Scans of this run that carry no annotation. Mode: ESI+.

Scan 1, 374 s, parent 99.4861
87.9827 99
96.9458 41
96.9846 999
97.0950 27

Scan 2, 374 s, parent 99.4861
87.9810 258
96.9833 999
97.9755 119

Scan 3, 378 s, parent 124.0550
82.0427 10
83.0425 54
106.0500 53
107.0443 19
115.9298 22
124.0558 999

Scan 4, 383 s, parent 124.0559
83.0382 28
104.0271 10
105.0427 20
106.0497 79
115.9337 15
116.9453 16
124.0553 999

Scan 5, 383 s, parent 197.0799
84.9400 82
124.0798 125
125.0365 112
138.0342 95
139.0275 99
141.1033 60
143.9433 142
154.0086 151
154.0322 237
169.0978 103
176.0771 82
194.8498 95
197.0800 999

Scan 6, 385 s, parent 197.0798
84.9123 39
102.9153 45
115.9280 43
124.0650 41
126.0393 47
140.0295 39
152.0738 47
154.0383 82
167.0368 39
169.0879 213
171.9367 41
173.0358 47
173.9331 49
174.9293 136
174.9587 43
180.0254 35
190.9196 21
197.0817 999

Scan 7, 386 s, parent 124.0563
78.0201 22
83.0384 44
84.0341 18
106.0491 105
107.0385 23
108.0431 20
115.9271 16
119.9275 22
124.0564 999

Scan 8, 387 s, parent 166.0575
85.0185 117
107.0378 121
120.0465 131
124.0237 107
124.0549 924
125.0503 196
139.0906 154
148.9863 84
166.0572 999

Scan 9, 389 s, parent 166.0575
79.0436 116
84.0276 124
85.9422 96
107.0207 96
107.0431 76
123.0264 64
124.0580 999
125.0398 140
125.0772 76
132.9958 52
137.0742 116
148.0569 84
151.0239 68
166.0607 766

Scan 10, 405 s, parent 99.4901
78.9808 52
87.9835 271
88.9808 180
96.9870 999

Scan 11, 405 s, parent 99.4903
87.9843 617
89.4818 103
89.7711 44
96.9870 999
99.4901 414

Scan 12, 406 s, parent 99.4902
78.9822 58
87.9831 322
96.9872 999
97.9854 146

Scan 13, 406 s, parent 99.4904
87.9846 467
94.9199 54
96.8880 96
96.9891 999
97.0750 164
97.9866 175

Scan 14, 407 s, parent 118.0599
75.9085 64
93.9384 35
96.9900 45
114.9293 37
115.9322 33
116.0007 60
118.0591 999

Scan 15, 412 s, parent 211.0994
80.9343 28
86.0762 110
98.0411 35
115.9396 21
127.0598 26
137.0595 36
138.0701 23
138.0989 63
151.9767 26
153.0394 24
154.0419 25
155.0473 44
167.1155 30
174.2152 51
180.9310 21
183.1088 45
190.0586 21
211.0988 999

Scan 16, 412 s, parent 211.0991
86.0640 25
86.0776 178
98.0373 100
99.9673 43
108.0199 65
114.0684 41
126.0394 49
137.0433 74
141.0238 53
149.0989 29
154.0234 45
154.0396 74
155.9368 29
167.1210 41
183.1054 37
184.1158 47
211.1021 999

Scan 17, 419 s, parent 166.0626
82.0107 43
84.0247 28
116.9306 71
120.0561 112
124.0598 999
125.0430 95
125.0686 37
148.0568 115
149.0574 43
149.0797 65
150.0173 48
157.9838 61
166.0636 344

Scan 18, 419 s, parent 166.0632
81.0167 43
83.0441 51
84.9402 48
124.0612 366
125.0107 43
125.0365 54
139.0694 105
139.0947 59
142.9338 83
149.0638 48
150.0375 65
166.0629 999

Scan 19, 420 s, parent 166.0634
80.0244 91
81.0222 65
82.0491 76
84.9412 138
108.0202 87
109.0571 73
123.0707 87
124.0600 999
124.1018 105
125.0546 233
138.0473 98
144.9478 84
148.0323 44
149.0202 94
166.0639 763

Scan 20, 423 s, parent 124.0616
81.0373 14
83.0350 11
106.0565 10
107.0358 10
107.0518 20
108.0238 11
115.9355 13
116.9476 11
124.0617 999

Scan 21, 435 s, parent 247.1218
124.0651 999
135.9475 157
137.9598 69
148.0587 60
154.0404 69
201.9443 55
206.0939 102
212.1130 162
223.2803 97
223.9415 83
231.0750 88

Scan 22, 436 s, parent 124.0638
83.0311 9
83.0446 29
84.0385 13
106.0309 14
106.0540 27
124.0638 999

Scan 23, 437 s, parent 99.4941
78.9838 82
87.9828 44
96.9047 82
96.9912 999

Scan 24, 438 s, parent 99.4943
87.9879 379
88.9852 154
96.9918 999
97.9861 172

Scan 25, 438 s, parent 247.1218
80.9396 60
96.9777 56
124.0632 999
125.0590 153
126.0024 113
135.9383 46
138.0801 93
147.9541 86
171.0713 83
181.8893 66
181.9460 129
190.0607 96
194.0613 70
206.1425 110
247.1220 86

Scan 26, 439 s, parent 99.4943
74.9250 110
87.9871 658
92.9789 118
96.9904 999

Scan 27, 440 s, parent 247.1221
80.9330 108
83.0461 103
85.0892 84
124.0320 98
124.0627 999
124.0905 127
125.0671 80
137.9633 192
155.0483 127
177.9565 52
189.0737 127
214.9166 56
218.0964 75
235.8710 84

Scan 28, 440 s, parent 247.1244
124.0638 999
125.0704 283
163.9419 60
165.0899 89
171.9472 74
175.9412 64
181.9043 78
189.0381 67
206.0999 177
231.0714 42
235.8411 96
243.9529 57
247.1282 110

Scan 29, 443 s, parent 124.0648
80.0316 9
82.0506 9
83.0446 27
84.0264 7
105.9168 13
106.0535 7
107.0421 19
110.0645 10
115.9415 7
116.9340 5
116.9616 10
124.0644 999

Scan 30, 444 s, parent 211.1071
86.0690 82
86.0800 158
87.0854 51
98.0419 100
115.0734 42
135.0954 27
138.0995 36
149.0160 35
150.0529 69
152.9156 42
154.0399 33
159.0180 58
163.0640 49
168.0402 29
183.1772 22
194.2284 42
195.0708 40
211.1084 999

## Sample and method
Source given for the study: Escherichia coli
MS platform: maXis 4G
Extract: solid-phase extraction, methanol eluate
Material: culture supernatant
Medium: tryptic soy broth
Project: AMG Bloom Attack
Tags: bacteria, cultures, bloom
Accession: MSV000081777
